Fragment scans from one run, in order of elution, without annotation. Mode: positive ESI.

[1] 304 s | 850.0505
mz = np.array([808.002,850.040,808.997,675.984,319.930,451.954,247.929,227.002,807.819,807.881,236.954,389.945,265.005,232.918,363.927,369.926,258.957,283.110,543.942,606.134,601.017,183.151,807.703,193.087,291.940,376.183,563.965,229.898,695.987,619.052,790.319,383.230,380.007,543.978,552.020,810.001])
intensity = np.array([100.0,29.9,23.0,10.8,9.6,8.0,6.9,6.6,6.1,6.1,5.9,5.9,5.8,5.5,5.5,5.2,5.1,5.1,5.0,5.0,4.9,4.7,4.7,4.6,4.6,4.6,4.6,4.6,4.6,4.5,4.4,4.3,4.2,4.2,4.2,4.2])

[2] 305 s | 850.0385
mz = np.array([808.004,807.957,675.980,563.966,359.948,655.983,808.986,175.987,339.938,808.923,451.952,656.827,319.930,236.961,543.945,676.969,258.906,321.949,246.974,391.890,346.869,740.248,228.041,317.980,675.873,808.558,807.839,277.092,389.004,391.933,656.911,221.932,348.978,809.030,173.087,248.895])
intensity = np.array([100.0,37.7,18.3,14.4,10.4,8.8,8.7,7.9,7.9,7.5,6.8,6.6,6.5,6.0,6.0,6.0,5.9,5.8,5.5,5.5,5.2,5.2,5.1,5.1,4.9,4.7,4.7,4.5,4.5,4.5,4.5,4.4,4.3,4.3,4.2,4.2])

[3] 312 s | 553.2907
mz = np.array([139.087,415.208,119.078,281.138,375.229,417.202,415.168,143.158,230.110,374.060,416.190,484.289,135.077,250.086,121.078,215.135,331.026,120.082,292.032,291.006,371.210,393.223,536.332,237.063,511.834,282.143,245.108,485.020,244.140,376.061,136.088,551.288,277.321,277.163,148.101])
intensity = np.array([100.0,73.7,42.6,27.3,23.2,22.8,22.5,21.1,20.8,20.1,20.1,20.1,19.7,18.3,18.0,16.3,15.2,13.8,13.5,13.1,12.8,12.8,12.8,12.5,12.1,11.4,11.1,11.1,10.4,9.7,8.3,7.6,6.6,5.5,4.8])

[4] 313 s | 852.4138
mz = np.array([437.192,438.198,808.007,850.039,809.017,439.200,563.965,675.999,808.979])
intensity = np.array([100.0,33.0,22.1,4.6,4.4,4.0,2.4,2.1,2.1])

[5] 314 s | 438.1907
mz = np.array([116.069,198.117,351.011,241.027,317.930,256.167,419.173,326.198,229.104,248.182,434.143,95.065,256.008,217.158,211.133])
intensity = np.array([100.0,94.4,84.7,58.3,56.9,52.8,45.8,44.4,43.1,41.7,33.3,27.8,27.8,22.2,18.1])

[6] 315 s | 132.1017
mz = np.array([132.102,86.097])
intensity = np.array([100.0,5.5])

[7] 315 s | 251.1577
mz = np.array([251.161,97.987,182.085,206.027,195.096,211.137])
intensity = np.array([100.0,22.4,15.5,14.0,11.6,6.3])

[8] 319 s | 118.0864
mz = np.array([118.086,118.053,118.123])
intensity = np.array([100.0,10.8,9.5])

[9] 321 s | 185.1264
mz = np.array([185.129,185.082,184.105])
intensity = np.array([100.0,12.9,3.1])

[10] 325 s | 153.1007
mz = np.array([123.070])
intensity = np.array([100.0])

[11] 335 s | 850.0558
mz = np.array([808.005,850.044,675.986,563.978,655.972,431.960,247.014,268.999,809.006,216.954,543.964,172.075,675.874,299.938,321.970,341.174,808.933,411.936,191.124,480.003,475.136,790.969,501.009,339.931,374.172,193.986,231.117,462.959,236.934,492.957,359.873,552.010,801.491,347.934,583.969,637.970])
intensity = np.array([100.0,67.4,43.1,17.5,15.8,13.0,12.0,11.6,11.6,11.5,11.5,11.1,10.9,10.4,10.4,10.2,10.2,10.1,9.5,9.5,9.4,9.2,9.0,8.9,8.9,8.5,8.5,8.5,8.0,7.8,7.6,7.6,7.6,7.5,7.5,7.5])

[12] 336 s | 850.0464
mz = np.array([807.999,850.058,809.004,543.952,675.997,248.920,510.218,236.968,563.989,246.929,687.578,154.983,359.947,451.963,319.941,250.918,387.179,675.814,265.026,452.945,173.987,441.183,451.933,571.089,338.013,343.877,340.929,543.132,607.970,227.925,463.001,245.935,302.105,614.016,257.974,263.938])
intensity = np.array([100.0,21.3,16.9,13.5,13.5,10.3,9.9,7.3,7.0,6.9,6.6,6.5,6.3,6.2,6.1,5.5,5.2,5.1,5.0,5.0,4.9,4.9,4.9,4.9,4.8,4.8,4.6,4.6,4.6,4.5,4.5,4.1,4.1,4.1,4.0,4.0])

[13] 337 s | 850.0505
mz = np.array([808.005,807.922,808.994,850.063,675.992,237.940,298.929,675.940,471.948,248.925,307.116,216.960,523.952,565.990,353.184,471.896,506.222,459.802,777.229,790.988,747.938,500.998,558.340,563.991,257.182,277.938,411.929,808.568,217.115,338.898,246.918,251.135,287.109,551.368,552.011,763.338])
intensity = np.array([100.0,26.3,20.7,17.3,12.8,9.4,8.3,7.6,7.3,7.1,6.8,6.7,6.1,5.9,5.8,5.8,5.8,5.7,5.6,5.6,5.5,5.2,5.1,4.9,4.8,4.8,4.8,4.8,4.7,4.7,4.6,4.6,4.6,4.6,4.6,4.6])

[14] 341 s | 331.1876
mz = np.array([331.188,270.047,315.014,325.079,271.163,263.066,313.104,208.957,329.227])
intensity = np.array([100.0,9.4,8.8,8.0,7.8,5.7,5.3,4.1,3.7])

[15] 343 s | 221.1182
mz = np.array([165.052,193.116,138.063,137.060,175.112,147.115])
intensity = np.array([100.0,57.0,32.0,30.5,15.6,14.1])

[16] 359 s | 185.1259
mz = np.array([185.124,167.019,160.969,150.980,142.977,182.970,125.073])
intensity = np.array([100.0,20.8,19.3,17.7,16.2,9.8,4.5])

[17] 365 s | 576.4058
mz = np.array([299.160,317.171,576.412,233.191,300.130,167.101,419.144,300.169,557.105,275.036,375.251,515.345,320.059,256.087,342.199,299.102,330.146,273.172,261.096,315.222])
intensity = np.array([100.0,45.1,27.0,17.5,14.3,9.9,9.9,9.5,9.5,8.6,8.2,7.8,7.2,6.8,6.3,5.9,5.9,4.4,3.4,2.5])

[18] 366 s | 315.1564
mz = np.array([313.361,199.135,237.835,235.166,305.007,299.239,171.081,291.034])
intensity = np.array([100.0,81.8,72.7,69.7,66.6,60.6,57.5,54.5])

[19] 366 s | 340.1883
mz = np.array([299.160,167.066,317.175,298.022,300.164,229.130,167.129,289.152,298.047,261.089,211.143])
intensity = np.array([100.0,25.6,21.3,20.7,19.7,16.4,15.7,13.8,11.1,9.2,5.2])

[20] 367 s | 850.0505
mz = np.array([808.003,850.054,809.018,675.965,319.930,243.894,676.974,583.978,465.753,391.057,543.949,299.918,227.092,231.118,312.157,655.982,730.928,228.912,232.910,326.765,675.896,267.963,246.918,416.936,477.231,825.474,230.931,808.521,136.052,236.926,808.791,808.829,533.317,231.943,371.017,200.143])
intensity = np.array([100.0,45.7,24.7,18.6,14.0,13.3,13.3,12.9,12.7,11.7,11.7,11.5,11.1,10.8,10.6,10.2,10.2,9.7,9.5,9.5,9.3,9.1,8.6,8.6,8.6,8.6,8.4,8.1,7.9,7.9,7.9,7.9,7.7,7.5,7.5,7.3])

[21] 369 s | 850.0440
mz = np.array([808.001,850.050,807.912,655.981,563.967,676.990,809.011,420.192,675.975,219.078,522.936,695.983,660.880,307.115,564.948,566.015,308.951,319.937,218.094,467.191,811.268,694.008,675.892,225.003,237.955,655.942,739.376,258.964,315.939,233.902,249.901,680.798,236.960,335.058,386.980,625.353])
intensity = np.array([100.0,63.7,16.7,14.5,12.1,11.2,9.9,8.9,8.5,8.1,7.7,7.7,7.5,7.4,7.4,7.4,7.2,7.1,6.9,6.6,6.6,6.5,6.4,6.1,6.1,6.1,6.1,6.0,6.0,5.9,5.9,5.7,5.5,5.5,5.5,5.5])

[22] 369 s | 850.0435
mz = np.array([807.999,850.052,809.007,675.987,655.977,319.939,216.965,227.926,807.917,415.085,316.103,175.100,523.903,236.937,451.943,371.963,248.933,328.970,396.989,651.074,272.175,590.865,656.966,528.239,462.840,433.120,279.117,361.915,421.165,543.849,807.791,809.985,199.099,330.963,391.865,523.949])
intensity = np.array([100.0,34.7,19.7,18.3,12.4,11.4,10.5,10.0,10.0,9.7,8.8,8.6,7.7,7.6,7.4,7.2,7.0,6.9,6.9,6.6,6.5,6.4,6.4,6.1,6.0,5.9,5.7,5.7,5.7,5.7,5.7,5.6,5.5,5.5,5.3,5.3])

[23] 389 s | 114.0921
mz = np.array([114.089,113.066,113.962])
intensity = np.array([100.0,30.1,26.6])

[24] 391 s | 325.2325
mz = np.array([197.189,167.145,237.080,323.288,323.239])
intensity = np.array([100.0,86.3,72.5,72.5,58.8])

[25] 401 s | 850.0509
mz = np.array([807.999,850.044,675.976,563.956,808.954,249.919,460.996,809.021,228.914,543.932,431.958,227.936,341.876,288.101,308.121,452.942,721.104,299.935,338.950,219.108,536.308,415.220,455.231,561.885,809.086,584.947,284.182,431.924,286.003,359.948,847.954,263.944,357.962,456.310,388.969,839.202])
intensity = np.array([100.0,27.1,11.6,9.2,8.9,8.8,8.3,8.3,8.2,8.2,8.0,7.8,6.9,6.5,5.5,5.5,5.4,5.2,5.1,5.0,5.0,4.9,4.9,4.9,4.9,4.8,4.6,4.6,4.5,4.5,4.5,4.4,4.4,4.4,4.3,4.3])

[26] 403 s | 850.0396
mz = np.array([808.005,850.045,809.012,675.969,373.882,523.930,431.949,270.083,655.984,809.999,337.187,655.935,330.168,550.403,393.193,761.906,267.012,175.990,347.231,431.900,471.975,635.944,678.928,477.294,500.988,227.158,237.952,230.116,329.956,523.966,299.933,168.078,173.982,230.912,638.743,675.597])
intensity = np.array([100.0,43.1,24.2,12.7,12.6,10.3,9.8,9.2,8.5,8.4,7.8,7.8,7.4,7.4,7.2,7.2,7.1,6.9,6.8,6.8,6.8,6.8,6.5,6.1,6.1,5.8,5.8,5.7,5.7,5.7,5.5,5.4,5.4,5.2,5.2,5.2])

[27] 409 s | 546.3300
mz = np.array([487.295,375.170,263.044,319.107,431.230,488.298,376.177,320.119,319.046,432.241,489.303,377.175,431.168,509.256,264.057,376.125,509.285,183.088,393.184])
intensity = np.array([100.0,70.3,41.2,38.6,31.0,25.9,25.8,8.5,5.3,5.3,5.0,3.5,3.3,2.8,2.7,2.5,2.3,2.2,2.1])

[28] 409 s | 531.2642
mz = np.array([531.261,487.296,319.110,375.151,431.233,263.049,488.294,376.149,264.049,432.249,265.050,258.137,529.268,487.177,489.321,319.068,339.024,489.274,495.037,526.452,157.181,483.657,491.137,488.336])
intensity = np.array([100.0,42.4,35.2,30.8,18.8,16.5,15.4,13.5,12.7,12.2,10.1,9.3,9.1,8.6,7.8,7.0,6.5,4.9,4.9,4.4,3.2,3.2,2.7,2.3])

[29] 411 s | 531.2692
mz = np.array([263.048,487.291,377.146,488.299,319.105,216.068,187.142,375.169,487.245,431.232,119.087,319.059,221.128,488.276,263.009,295.176,393.161,232.006,489.301,290.878,373.065,432.241,376.181,264.980,488.954])
intensity = np.array([100.0,49.3,48.7,46.7,45.3,44.7,41.3,39.3,38.0,36.0,32.7,32.7,28.7,27.3,26.7,26.7,25.3,24.0,24.0,22.7,22.7,18.7,17.3,16.7,16.0])

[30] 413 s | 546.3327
mz = np.array([487.296,375.169,263.047,488.301,431.233,319.110,432.228,489.294,376.166,488.236,509.287,375.109,431.152,264.045,320.115,528.340,406.170,300.141,506.323,505.291,543.241])
intensity = np.array([100.0,44.4,25.6,24.5,20.4,18.0,7.2,5.6,5.4,4.2,4.1,3.9,2.7,2.5,2.4,2.3,2.2,2.1,2.1,2.0,2.0])

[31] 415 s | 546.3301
mz = np.array([375.175,487.295,488.293,319.106,376.174,431.235,263.036,377.153,119.089,509.274,543.508,432.230,187.008,488.231,264.052,375.057,243.074,487.215,263.000,413.193,312.936,375.094,264.027,489.293,377.389,449.234,487.168,296.160,426.147,337.033,104.051,491.336])
intensity = np.array([100.0,87.8,38.5,37.1,33.1,27.2,25.2,16.2,15.2,14.8,12.2,11.8,10.8,10.8,9.9,9.9,9.5,9.5,9.1,8.7,8.5,8.5,8.1,7.9,7.5,6.9,6.5,5.5,5.5,3.7,2.8,2.6])

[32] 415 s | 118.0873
mz = np.array([118.086,117.960])
intensity = np.array([100.0,13.7])

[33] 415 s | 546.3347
mz = np.array([487.294,375.152,375.176,319.112,488.309,263.037,431.230,264.048,488.261,320.111,432.229,509.274,181.037,464.269,376.190,295.265,467.157,283.080,355.399,308.918,319.059,297.947,199.067,119.091,431.127,536.510,488.191,431.288,442.930,349.953,444.996,431.008,263.967,377.065,404.152,487.741])
intensity = np.array([100.0,48.5,30.9,29.1,24.3,23.2,22.6,16.6,16.0,15.5,14.3,12.1,11.9,11.7,11.3,10.2,9.4,9.1,9.1,8.5,8.3,7.9,7.6,7.0,7.0,7.0,6.6,6.4,6.4,6.2,5.9,5.1,4.9,4.2,3.6,3.4])

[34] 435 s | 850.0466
mz = np.array([808.002,850.055,234.959,245.926,655.962,155.974,675.985,432.855,320.941,353.264,551.492,228.139,501.004,230.116,409.002,440.010,231.908,368.978,451.952,276.927,448.198,289.159,660.309,810.011,367.208,353.214,485.092,809.000,563.952,656.921,807.892,328.899,375.012,328.958,493.948,675.936])
intensity = np.array([100.0,35.1,12.9,12.2,12.2,12.1,12.1,10.3,9.3,9.3,9.3,9.0,9.0,8.4,8.4,8.2,7.9,7.7,7.4,7.2,7.2,7.1,6.8,6.3,6.1,5.9,5.9,5.9,5.8,5.8,5.8,5.6,5.6,5.5,5.5,5.5])

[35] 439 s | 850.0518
mz = np.array([807.996,675.991,245.937,809.017,808.978,175.984,231.943,242.133,807.854,266.935,228.173,847.680,298.916,289.968,499.383,563.965,357.086,635.952,481.978,520.541,420.197,593.017,247.929,324.933,340.860,695.022,563.896,291.935,807.681,248.925,565.493,517.258,593.045,695.992,504.926,411.946])
intensity = np.array([100.0,30.2,19.0,17.2,16.7,14.2,12.5,12.3,12.0,11.1,10.0,10.0,9.7,9.5,9.0,9.0,8.4,8.3,7.9,7.9,7.7,7.7,7.6,7.6,7.4,7.4,7.2,7.0,7.0,6.9,6.9,6.5,6.3,6.3,6.2,6.0])

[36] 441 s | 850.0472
mz = np.array([808.001,808.977,850.051,675.993,543.959,299.931,809.958,427.397,381.927,338.920,437.197,810.020,441.096,417.214,227.922,198.870,360.931,228.917,248.846,359.933,396.957,427.004,348.998,471.944,267.016,228.146,563.984,276.973,442.008,695.977,339.943,791.968,247.926,451.967,377.173,228.892])
intensity = np.array([100.0,23.5,23.5,17.3,15.3,15.2,10.2,10.1,9.5,9.0,8.3,8.3,8.0,7.7,7.6,7.4,7.4,7.3,7.0,7.0,7.0,7.0,6.9,6.9,6.4,6.3,6.3,6.1,6.1,6.1,6.0,6.0,5.7,5.7,5.5,5.2])

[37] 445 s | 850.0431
mz = np.array([807.998,850.033,809.006,676.000,675.961,227.933,431.943,254.960,293.986,323.232,563.959,228.895,692.422,299.923,340.918,415.169,527.290,187.125,295.083,267.123,500.282,655.986,528.297,543.973,250.902,805.590,197.163,522.232,212.921,337.955,451.962,577.007,412.200,388.838,691.380,461.006])
intensity = np.array([100.0,29.4,22.6,11.8,11.0,10.6,10.6,9.9,9.1,8.9,8.3,7.9,7.9,7.7,7.7,7.7,7.6,6.8,6.8,6.6,6.6,6.6,6.5,6.1,6.0,5.8,5.6,5.4,5.3,4.9,4.9,4.9,4.8,4.6,4.6,4.5])

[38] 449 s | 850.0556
mz = np.array([808.003,808.994,850.054,675.959,810.006,563.964,357.954,195.951,353.268,543.932,451.962,455.352,101.095,285.252,454.963,674.069,300.145,319.933,469.213,496.191,167.940,212.137,212.915,635.915,807.028,807.826,287.999,329.982,696.546,309.918,790.889,515.976,552.049,656.024,327.970,807.790])
intensity = np.array([100.0,38.9,30.1,15.1,14.5,13.2,12.2,12.0,11.8,11.6,10.9,10.9,10.7,10.1,9.9,9.9,9.7,9.5,9.5,9.2,9.0,9.0,9.0,8.4,8.4,8.2,8.0,8.0,8.0,7.8,7.6,7.4,7.4,7.4,7.1,7.1])

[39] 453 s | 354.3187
mz = np.array([331.304,331.251,332.313,113.072,265.254,192.985,179.102,149.103,352.179,190.819,313.188,160.032,313.301,238.176,352.053])
intensity = np.array([100.0,23.6,22.5,20.8,20.4,19.7,19.4,18.0,16.6,15.5,14.4,13.4,11.3,10.6,3.9])

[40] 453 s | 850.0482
mz = np.array([807.992,850.041,809.014,675.926,523.959,677.987,258.803,563.960,410.918,564.962,793.766,807.902,675.987,212.917,248.912,299.921,451.957,319.925,460.994,444.779,544.984,227.923,411.936,415.115,208.958,245.930,499.184,561.974,246.893,392.334,286.832,588.196,820.414,319.266,391.928,476.188])
intensity = np.array([100.0,49.0,19.4,13.5,12.6,10.9,10.7,10.6,10.4,10.3,10.1,9.8,9.5,9.4,9.2,9.1,9.1,8.8,8.0,7.6,7.6,7.4,6.4,6.4,6.2,6.2,6.1,6.1,5.7,5.7,5.4,5.4,5.4,5.3,5.1,5.1])

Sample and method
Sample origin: Staphylococcus haemolyticus
Instrument: maXis
Study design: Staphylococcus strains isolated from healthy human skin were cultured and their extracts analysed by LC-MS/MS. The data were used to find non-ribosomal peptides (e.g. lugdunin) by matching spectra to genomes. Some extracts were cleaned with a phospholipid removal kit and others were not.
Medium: Tryptic Soy Broth
Extract: methanol
Setting: healthy human skin isolate
Material: bacterial culture supernatant extract
Project: Staphylococcus healthy skin isolates
